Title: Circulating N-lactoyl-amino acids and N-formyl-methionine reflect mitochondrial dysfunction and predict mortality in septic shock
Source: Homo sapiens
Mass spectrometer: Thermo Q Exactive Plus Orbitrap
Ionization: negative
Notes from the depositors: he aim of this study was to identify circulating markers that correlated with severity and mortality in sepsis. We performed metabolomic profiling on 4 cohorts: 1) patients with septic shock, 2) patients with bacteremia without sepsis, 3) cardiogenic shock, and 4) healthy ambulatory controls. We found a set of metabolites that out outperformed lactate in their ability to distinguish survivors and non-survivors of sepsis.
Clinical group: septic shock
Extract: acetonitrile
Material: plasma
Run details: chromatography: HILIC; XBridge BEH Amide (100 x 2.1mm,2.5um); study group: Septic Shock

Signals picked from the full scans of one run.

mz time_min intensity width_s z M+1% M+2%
599.224 4.29 1.8e5 5 - - -
807.317 4.29 1.7e5 5 - - -
417.152 4.29 1.6e5 7 - - -
143.046 4.29 1.5e5 5 - - -
170.057 4.29 8.2e4 14 - - -
355.076 4.29 7.2e4 5 - - -
280.097 4.29 6.8e4 7 - - -
358.086 4.29 6.3e4 6 - - -
132.020 4.29 5.8e4 47 - - -
191.093 4.29 5.6e4 9 - - -
301.021 4.31 5.8e5 12 1 11 34
283.069 4.31 5.5e5 7 1 14 -
103.015 4.31 4.9e5 5 - - -
111.971 4.31 4.0e5 5 - - -
304.122 4.31 3.1e5 5 - - -
231.068 4.31 2.8e5 13 - - -
279.039 4.31 2.6e5 6 - - -
350.089 4.31 2.4e5 4 - - -
159.030 4.31 2.3e5 5 - - -
191.020 4.31 1.4e5 17 - - -
270.124 4.31 1.3e5 8 - - -
348.130 4.31 1.3e5 14 - - -
392.093 4.31 1.1e5 7 - - -
281.036 4.31 1.0e5 6 - - -
800.218 4.31 1.0e5 6 - - -
295.103 4.31 8.5e4 7 - - -
377.145 4.31 7.9e4 7 - - -
124.991 4.31 7.6e4 7 - - -
139.015 4.31 7.2e4 5 - - -
580.112 4.31 7.1e4 7 - - -
333.119 4.31 6.5e4 8 - - -
112.052 4.33 1.4e6 15 - - -
379.034 4.33 9.9e5 5 - - -
509.114 4.33 9.2e5 7 1 20 -
251.114 4.33 7.5e5 5 - - -
244.060 4.33 7.1e5 7 - - -
534.167 4.33 6.7e5 7 1 26 -
616.146 4.33 6.6e5 5 - - -
306.058 4.33 6.4e5 9 1 10 -
201.088 4.33 5.2e5 6 - - -
326.074 4.33 4.4e5 5 - - -
200.104 4.33 4.2e5 8 - - -
325.066 4.33 4.0e5 13 - - -
778.236 4.33 3.3e5 6 1 27 -
327.024 4.33 3.1e5 8 - - -
348.103 4.33 3.0e5 8 - - -
574.092 4.33 2.5e5 5 - - -
483.260 4.33 2.1e5 8 - - -
110.025 4.33 1.8e5 9 - - -
417.213 4.33 1.6e5 9 - - -
271.130 4.33 1.5e5 4 - - -
229.083 4.33 1.5e5 6 - - -
523.109 4.33 1.3e5 6 - - -
342.988 4.33 1.2e5 7 - - -
146.025 4.33 9.3e4 51 - - -
360.999 4.33 9.0e4 8 - - -
329.021 4.33 8.6e4 7 - - -
158.939 4.33 6.0e4 12 - - -
399.080 4.33 5.8e4 7 - - -
198.992 4.33 5.3e4 22 - - -
539.250 4.35 1.3e6 7 1 30 -
140.010 4.35 9.8e5 7 - - -
384.080 4.35 6.2e5 6 - - -
139.026 4.35 6.1e5 7 - - -
184.098 4.35 4.5e5 6 - - -
362.084 4.35 4.2e5 5 - - -
449.068 4.35 3.8e5 7 1 20 -
527.213 4.35 3.7e5 6 1 32 -
96.021 4.35 3.4e5 7 - - -
97.005 4.35 3.4e5 6 - - -
263.077 4.35 2.9e5 5 - - -
227.044 4.35 2.5e5 6 - - -
212.003 4.35 1.8e5 7 - - -
350.039 4.35 1.4e5 6 - - -
283.264 4.35 1.1e5 48 - - -
294.113 4.35 1.0e5 7 - - -
168.013 4.35 9.9e4 6 - - -
124.023 4.35 9.9e4 7 - - -
131.046 4.35 9.0e4 7 - - -
394.029 4.35 8.1e4 5 - - -
281.249 4.35 6.1e4 28 - - -
410.060 4.35 6.1e4 5 - - -
231.018 4.37 6.1e5 5 - - -
184.013 4.37 4.2e5 7 - - -
254.080 4.37 3.6e5 4 - - -
312.109 4.37 3.1e5 5 - - -
288.091 4.37 2.7e5 9 1 17 -
227.129 4.37 1.9e5 6 - - -
462.173 4.37 1.6e5 5 - - -
367.039 4.37 1.1e5 6 - - -
159.005 4.37 1.0e5 7 - - -
251.089 4.37 8.2e4 5 - - -
281.074 4.37 8.1e4 6 - - -
307.090 4.37 7.6e4 7 - - -
229.041 4.37 7.0e4 8 - - -
439.135 4.37 5.9e4 9 - - -
154.062 4.39 1.1e6 7 1 7 -
170.082 4.39 9.9e5 12 1 10 -
146.046 4.39 9.9e5 5 - - -
207.087 4.39 6.8e5 5 - - -
165.005 4.39 6.4e5 9 - - -
613.360 4.39 6.3e5 6 1 36 -
165.077 4.39 5.6e5 8 - - -
175.098 4.39 2.6e5 12 - - -
389.021 4.39 2.2e5 6 - - -
303.029 4.39 2.2e5 5 - - -
183.007 4.39 1.8e5 6 - - -
415.198 4.39 1.4e5 6 - - -
240.975 4.39 1.3e5 11 - - -
112.999 4.39 1.2e5 13 - - -
368.157 4.39 9.5e4 5 - - -
140.035 4.39 8.0e4 9 - - -
327.045 4.39 7.6e4 12 - - -
488.163 4.39 6.2e4 5 - - -
393.115 4.41 1.0e6 6 1 15 -
300.040 4.41 6.1e5 6 - - -
216.088 4.41 5.6e5 5 - - -
527.286 4.41 5.0e5 8 1 30 -
325.968 4.41 4.4e5 5 - - -
247.063 4.41 4.4e5 5 - - -
217.053 4.41 3.6e5 5 - - -
363.105 4.41 3.1e5 7 1 21 -
283.957 4.41 2.8e5 5 - - -
277.074 4.41 2.8e5 5 - - -
180.981 4.41 2.7e5 6 - - -
220.063 4.41 2.0e5 5 - - -
197.057 4.41 2.0e5 7 - - -
385.086 4.41 1.8e5 8 - - -
394.147 4.41 1.7e5 5 - - -
323.116 4.41 1.4e5 4 - - -
246.069 4.41 1.4e5 8 - - -
127.040 4.41 1.3e5 6 - - -
277.119 4.41 1.0e5 5 - - -
326.097 4.41 7.4e4 6 - - -
136.991 4.41 6.2e4 5 - - -
265.019 4.41 6.1e4 8 - - -
253.019 4.41 5.3e4 6 - - -
155.108 4.43 4.2e5 6 - - -
235.065 4.43 1.9e5 5 - - -
248.094 4.43 1.2e5 5 - - -
177.077 4.43 1.0e5 24 - - -
201.038 4.43 8.6e4 6 - - -
96.960 4.43 8.1e4 9 - - -
176.994 4.43 7.1e4 7 - - -
125.900 4.43 6.4e4 28 - - -
129.092 4.43 6.0e4 45 - - -
194.906 4.43 5.3e4 17 - - -
101.061 4.45 1.0e6 38 - - -
174.077 4.45 8.9e5 6 - - -
186.114 4.45 7.5e5 6 - - -
156.067 4.45 5.3e5 5 - - -
233.026 4.45 3.4e5 6 - - -
195.064 4.45 2.8e5 6 - - -
197.049 4.45 2.7e5 6 - - -
119.017 4.45 2.0e5 54 - - -
370.136 4.45 1.9e5 9 - - -
396.130 4.45 1.4e5 8 - - -
235.023 4.45 1.3e5 5 - - -
257.070 4.45 1.2e5 5 - - -
309.086 4.45 1.1e5 6 - - -
212.091 4.45 1.0e5 5 - - -
114.936 4.45 9.4e4 9 - - -
407.069 4.45 8.7e4 13 - - -
152.058 4.45 8.2e4 5 - - -
115.015 4.45 6.1e4 48 - - -
128.072 4.47 1.1e6 6 - - -
249.113 4.47 3.5e5 6 - - -
212.024 4.47 3.2e5 5 - - -
259.130 4.47 2.3e5 5 - - -
112.040 4.47 1.8e5 8 - - -
96.009 4.47 1.8e5 34 - - -
406.045 4.47 1.3e5 7 - - -
261.055 4.47 1.1e5 5 - - -
205.124 4.47 1.0e5 5 - - -
300.084 4.47 9.9e4 5 - - -
237.061 4.47 9.2e4 5 - - -
213.088 4.47 7.2e4 7 - - -
122.025 4.47 5.6e4 13 - - -
184.098 4.49 9.6e5 6 - - -
98.025 4.49 8.8e5 15 - - -
191.034 4.49 4.7e5 5 - - -
316.126 4.49 3.7e5 5 - - -
404.131 4.49 2.9e5 5 - - -
124.002 4.49 2.7e5 68 - - -
301.057 4.49 2.6e5 5 - - -
219.078 4.49 2.0e5 9 - - -
237.077 4.49 1.9e5 6 - - -
181.037 4.49 1.7e5 9 - - -
116.973 4.49 1.5e5 12 - - -
92.928 4.49 1.4e5 8 - - -
203.093 4.49 1.4e5 6 - - -
193.031 4.49 1.3e5 5 - - -
94.925 4.49 1.2e5 6 - - -
218.053 4.49 7.1e4 7 - - -
166.984 4.49 5.8e4 27 - - -
381.152 4.51 7.8e5 5 - - -
312.130 4.51 7.0e5 6 - - -
275.071 4.51 7.0e5 6 1 14 -
152.996 4.51 5.8e5 5 - - -
175.061 4.51 4.1e5 5 - - -
308.104 4.51 3.8e5 7 - - -
416.088 4.51 2.6e5 5 - - -
194.067 4.51 2.4e5 6 - - -
320.116 4.51 2.3e5 5 - - -
218.020 4.51 2.2e5 5 - - -
207.051 4.51 2.2e5 7 - - -
330.083 4.51 1.9e5 6 - - -
242.065 4.51 1.7e5 6 - - -
302.055 4.51 1.7e5 7 - - -
182.044 4.51 1.3e5 5 - - -
183.052 4.51 1.3e5 7 - - -
257.114 4.51 1.2e5 7 - - -
157.012 4.51 1.2e5 5 - - -
220.083 4.51 1.1e5 15 - - -
491.205 4.51 1.1e5 6 - - -
340.125 4.51 1.0e5 18 - - -
282.005 4.53 1.2e6 7 - - -
100.077 4.53 1.2e6 6 - - -
74.025 4.53 9.2e5 8 - - -
126.056 4.53 6.7e5 6 - - -
310.119 4.53 6.7e5 5 - - -
161.046 4.53 6.6e5 7 - - -
191.093 4.53 4.8e5 5 - - -
204.088 4.53 4.4e5 5 - - -
137.036 4.53 3.7e5 6 - - -
233.057 4.53 3.5e5 7 - - -
293.105 4.53 3.3e5 5 - - -
262.019 4.53 3.0e5 8 - - -
249.079 4.53 2.9e5 6 - - -
180.043 4.53 2.4e5 5 - - -
226.070 4.53 2.0e5 5 - - -
243.099 4.53 1.7e5 5 - - -
252.089 4.53 1.5e5 6 - - -
543.036 4.53 1.5e5 5 - - -
145.064 4.53 1.4e5 5 - - -
297.979 4.53 1.4e5 5 - - -
283.078 4.53 1.4e5 9 - - -
380.137 4.53 1.3e5 7 - - -
250.987 4.53 1.3e5 5 - - -
255.035 4.53 1.2e5 7 - - -
98.061 4.53 1.2e5 6 - - -
189.495 4.53 1.2e5 5 - - -
219.124 4.53 1.0e5 15 - - -
335.135 4.53 1.0e5 5 - - -
234.044 4.53 8.4e4 7 - - -
362.084 4.53 7.7e4 5 - - -
262.028 4.53 7.3e4 6 - - -
248.083 4.53 6.7e4 5 - - -
117.929 4.53 6.5e4 20 - - -
364.009 4.53 6.5e4 5 - - -
285.062 4.54 9.6e5 8 1 15 -
185.013 4.54 5.2e5 4 - - -
193.035 4.54 2.8e5 6 - - -
235.082 4.54 2.6e5 14 - - -
166.048 4.54 2.5e5 5 - - -
235.063 4.54 2.3e5 5 - - -
379.996 4.54 2.1e5 5 - - -
217.048 4.54 1.8e5 5 - - -
236.971 4.54 1.5e5 8 - - -
257.140 4.54 1.5e5 11 - - -
556.149 4.54 1.4e5 6 - - -
215.129 4.54 1.2e5 11 - - -
229.083 4.54 1.2e5 5 - - -
401.978 4.54 1.2e5 5 - - -
98.949 4.54 1.1e5 15 - - -
223.020 4.54 1.1e5 15 - - -
138.018 4.54 8.8e4 7 - - -
273.146 4.54 6.3e4 7 - - -
321.998 4.54 6.3e4 6 - - -
174.041 4.54 6.2e4 12 - - -
279.089 4.56 1.1e6 8 1 7 -
120.997 4.56 1.1e6 6 - - -
304.085 4.56 1.0e6 5 1 10 8
77.021 4.56 9.5e5 6 - - -
225.113 4.56 4.4e5 5 - - -
296.099 4.56 3.6e5 6 - - -
388.100 4.56 2.6e5 5 - - -
278.093 4.56 2.5e5 8 - - -
285.094 4.56 2.0e5 6 - - -
181.072 4.56 1.9e5 8 - - -
300.095 4.56 1.8e5 5 - - -
372.151 4.56 1.6e5 6 - - -
239.093 4.56 1.3e5 7 - - -
181.010 4.56 1.2e5 20 - - -
326.110 4.56 1.2e5 6 - - -
155.046 4.56 1.2e5 9 - - -
227.079 4.56 1.1e5 5 - - -
150.040 4.56 8.1e4 6 - - -
87.020 4.56 5.8e4 48 - - -
365.120 4.58 9.4e5 6 1 14 -
88.004 4.58 9.1e5 6 - - -
194.046 4.58 6.9e5 9 1 10 -
327.066 4.58 5.2e5 5 - - -
311.050 4.58 4.8e5 4 - - -
102.020 4.58 4.5e5 8 - - -
247.063 4.58 3.0e5 7 - - -
213.113 4.58 2.8e5 13 - - -
303.089 4.58 2.6e5 5 - - -
272.059 4.58 2.3e5 4 - - -
375.122 4.58 1.6e5 7 - - -
217.053 4.58 1.6e5 4 - - -
198.023 4.58 1.4e5 5 - - -
296.064 4.58 1.4e5 11 - - -
226.033 4.58 1.4e5 5 - - -
350.127 4.58 9.5e4 5 - - -
310.609 4.58 8.1e4 6 - - -
145.028 4.58 6.8e4 8 - - -
156.001 4.58 5.4e4 41 - - -
172.062 4.60 2.9e5 11 - - -
171.041 4.62 1.2e6 5 1 7 -
374.113 4.62 6.7e5 6 - - -
311.062 4.62 6.0e5 7 - - -
259.013 4.62 5.8e5 5 - - -
539.139 4.62 5.3e5 6 1 22 -
211.001 4.62 4.6e5 5 - - -
412.039 4.62 4.1e5 6 - - -
359.056 4.62 3.0e5 7 1 15 -
434.021 4.62 2.7e5 6 - - -
307.084 4.62 2.6e5 8 - - -
100.041 4.62 2.5e5 9 - - -
383.168 4.62 2.2e5 8 - - -
382.153 4.62 2.1e5 9 - - -
310.065 4.62 1.8e5 7 - - -
223.098 4.62 1.8e5 4 - - -
342.141 4.62 1.7e5 8 - - -
372.097 4.62 1.6e5 9 - - -
382.099 4.62 1.6e5 6 - - -
410.060 4.62 1.6e5 6 - - -
368.049 4.62 1.5e5 6 - - -
212.002 4.62 1.5e5 6 - - -
179.108 4.62 1.4e5 4 - - -
316.051 4.62 1.3e5 5 - - -
319.021 4.62 1.2e5 6 - - -
132.030 4.62 1.0e5 12 - - -
179.024 4.62 1.0e5 6 - - -
344.102 4.62 8.6e4 7 - - -
127.051 4.62 8.4e4 6 - - -
124.023 4.62 7.9e4 5 - - -
282.120 4.62 7.9e4 7 - - -
354.083 4.62 7.5e4 5 - - -
431.985 4.62 5.9e4 5 - - -
303.076 4.62 5.8e4 6 - - -
290.034 4.62 5.7e4 8 - - -
200.093 4.62 5.7e4 6 - - -
534.167 4.64 1.2e6 13 1 27 3
196.058 4.64 9.9e5 12 2 16 -
113.036 4.64 9.1e5 6 - - -
266.580 4.64 6.3e5 13 2 28 -
199.084 4.64 5.1e5 6 - - -
416.011 4.64 4.4e5 7 1 17 -
197.082 4.64 3.7e5 6 - - -
132.997 4.64 3.7e5 9 - - -
215.104 4.64 2.6e5 9 - - -
244.585 4.64 2.0e5 12 2 34 -
437.034 4.64 2.0e5 6 - - -
339.111 4.64 1.7e5 7 - - -
430.005 4.64 1.1e5 7 - - -
153.092 4.64 9.5e4 5 - - -
199.059 4.64 8.5e4 17 - - -
326.073 4.64 8.1e4 7 - - -
152.007 4.64 7.5e4 8 - - -
114.056 4.64 6.3e4 17 - - -
176.093 4.66 8.5e5 6 1 9 -
103.004 4.66 8.5e5 48 - - -
250.076 4.66 3.4e5 12 1 11 -
172.098 4.66 3.4e5 6 - - -
543.281 4.66 3.2e5 7 1 33 -
99.007 4.66 3.2e5 14 - - -
94.981 4.66 2.1e5 26 - - -
198.114 4.66 1.3e5 5 - - -
173.057 4.66 1.2e5 11 - - -
114.936 4.66 9.6e4 32 - - -
185.093 4.66 9.1e4 6 - - -
283.030 4.66 7.9e4 7 - - -
326.125 4.66 6.9e4 6 - - -
158.046 4.68 2.2e5 5 - - -
339.056 4.68 2.0e5 15 - - -
331.071 4.68 1.6e5 8 - - -
159.066 4.68 1.3e5 6 - - -
225.088 4.68 1.3e5 9 - - -
100.986 4.68 7.0e4 14 - - -
417.152 4.68 6.5e4 5 - - -
338.060 4.68 5.9e4 9 - - -
172.958 4.68 5.4e4 24 - - -
354.104 4.70 5.6e5 7 1 13 -
202.040 4.70 4.5e5 6 - - -
201.113 4.70 4.2e5 7 1 12 83
223.061 4.70 2.7e5 5 - - -
272.562 4.70 2.2e5 6 - - -
361.081 4.70 1.6e5 6 - - -
332.080 4.70 1.5e5 11 - - -
209.057 4.70 1.5e5 6 - - -
209.067 4.70 1.0e5 9 - - -
211.073 4.70 9.1e4 12 - - -
286.017 4.70 8.3e4 5 - - -
369.067 4.70 8.2e4 5 - - -
475.136 4.70 7.7e4 5 - - -
276.091 4.70 6.7e4 8 - - -
139.023 4.70 5.6e4 7 - - -
204.014 4.72 5.1e5 7 - - -
